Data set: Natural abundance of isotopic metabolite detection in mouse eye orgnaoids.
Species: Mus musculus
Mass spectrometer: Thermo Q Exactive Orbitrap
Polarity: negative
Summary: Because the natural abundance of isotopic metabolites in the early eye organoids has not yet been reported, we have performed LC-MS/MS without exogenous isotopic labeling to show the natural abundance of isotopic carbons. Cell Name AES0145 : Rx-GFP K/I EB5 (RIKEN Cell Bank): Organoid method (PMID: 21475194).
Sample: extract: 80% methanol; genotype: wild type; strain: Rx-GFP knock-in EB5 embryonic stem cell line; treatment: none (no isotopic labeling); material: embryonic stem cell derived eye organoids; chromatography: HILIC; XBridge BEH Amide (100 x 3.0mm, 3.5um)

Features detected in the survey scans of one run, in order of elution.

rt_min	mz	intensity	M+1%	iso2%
3.16	113.0178	3.4e5	-	-
3.16	112.9523	3.2e5	-	-
3.16	255.3428	2.8e5	-	-
3.16	113.1119	2.5e5	-	-
3.16	255.2545	2.5e5	-	-
3.16	162.0771	2.4e5	-	-
3.16	255.6617	2.4e5	-	-
3.16	400.9095	2.4e5	-	-
3.16	112.8585	2.4e5	-	-
3.16	112.9920	2.1e5	-	-
3.16	115.0593	2.1e5	-	-
3.16	397.2451	2.0e5	-	-
3.16	164.0716	2.0e5	-	-
3.16	254.8014	2.0e5	-	-
3.16	299.2022	1.8e5	-	-
3.16	378.9184	1.7e5	-	-
3.16	157.0870	1.4e5	-	-
3.16	89.0440	1.3e5	-	-
3.16	364.9384	1.3e5	-	-
3.16	291.1600	1.2e5	-	-
3.16	151.0612	1.1e5	-	-
3.16	185.1184	1.1e5	-	-
3.16	130.0920	1.1e5	-	-
3.16	148.0712	1.0e5	-	-
3.16	335.2202	9.9e4	-	-
3.16	173.0819	9.0e4	-	-
3.16	271.1913	7.0e4	-	-
3.16	131.0349	6.5e4	-	-
3.16	125.0243	6.4e4	-	-
3.16	157.0802	6.1e4	-	-
3.16	130.1273	5.1e4	-	-
3.19	154.9737	9.3e5	-	-
3.19	641.4078	7.1e5	43	-
3.19	155.0017	6.3e5	-	-
3.19	204.9704	3.0e5	-	-
3.19	421.1424	3.0e5	-	-
3.19	262.8795	2.7e5	-	-
3.19	199.1340	2.3e5	-	-
3.19	223.1338	2.3e5	-	-
3.19	164.9508	2.1e5	-	-
3.19	428.1716	2.1e5	-	-
3.19	251.2014	1.9e5	-	-
3.19	249.1132	1.9e5	-	-
3.19	101.0026	1.9e5	-	-
3.19	475.1963	1.6e5	-	-
3.19	263.1285	1.5e5	-	-
3.19	220.9445	1.3e5	-	-
3.19	170.9478	1.1e5	-	-
3.19	177.1251	1.1e5	-	-
3.19	130.0821	1.1e5	-	-
3.19	89.0149	1.0e5	-	-
3.19	196.0728	9.4e4	-	-
3.19	135.0677	9.3e4	-	-
3.19	150.9987	9.2e4	-	-
3.19	165.0669	8.9e4	-	-
3.19	338.8962	8.8e4	-	-
3.19	116.0352	8.1e4	-	-
3.19	90.0476	7.7e4	-	-
3.19	157.0987	6.0e4	-	-
3.22	163.0764	6.1e5	-	-
3.22	499.1715	5.8e5	-	-
3.22	165.0556	5.3e5	-	-
3.22	112.9907	3.7e5	-	-
3.22	126.9098	3.1e5	-	-
3.22	346.1772	2.9e5	-	-
3.22	126.9088	2.4e5	-	-
3.22	125.0356	2.0e5	-	-
3.22	226.1447	1.8e5	-	-
3.22	220.0799	1.8e5	-	-
3.22	138.0672	1.7e5	-	-
3.22	168.9520	1.6e5	-	-
3.22	237.1858	1.6e5	-	-
3.22	285.1706	1.3e5	-	-
3.22	126.9113	1.2e5	-	-
3.22	126.8669	1.1e5	-	-
3.22	112.9994	1.1e5	-	-
3.22	249.0322	1.1e5	-	-
3.22	123.0563	1.0e5	-	-
3.22	158.0610	9.9e4	-	-
3.22	330.9636	8.9e4	-	-
3.22	121.0406	8.6e4	-	-
3.22	336.2229	8.0e4	-	-
3.22	259.2276	7.9e4	-	-
3.22	179.0714	7.6e4	-	-
3.22	278.8537	7.4e4	-	-
3.22	87.0456	6.5e4	-	-
3.22	149.0647	6.4e4	-	-
3.22	129.0920	6.0e4	-	-
3.22	195.9920	5.6e4	-	-
3.24	197.1547	8.8e5	12	-
3.24	119.0349	4.5e5	-	-
3.24	74.0248	3.5e5	-	-
3.24	112.9537	3.1e5	-	-
3.24	61.0204	2.9e5	-	-
3.24	126.9003	2.8e5	-	-
3.24	231.1600	2.4e5	-	-
3.24	302.2335	2.3e5	-	-
3.24	126.9003	2.2e5	-	-
3.24	211.1702	2.2e5	-	-
3.24	403.1564	1.9e5	-	-
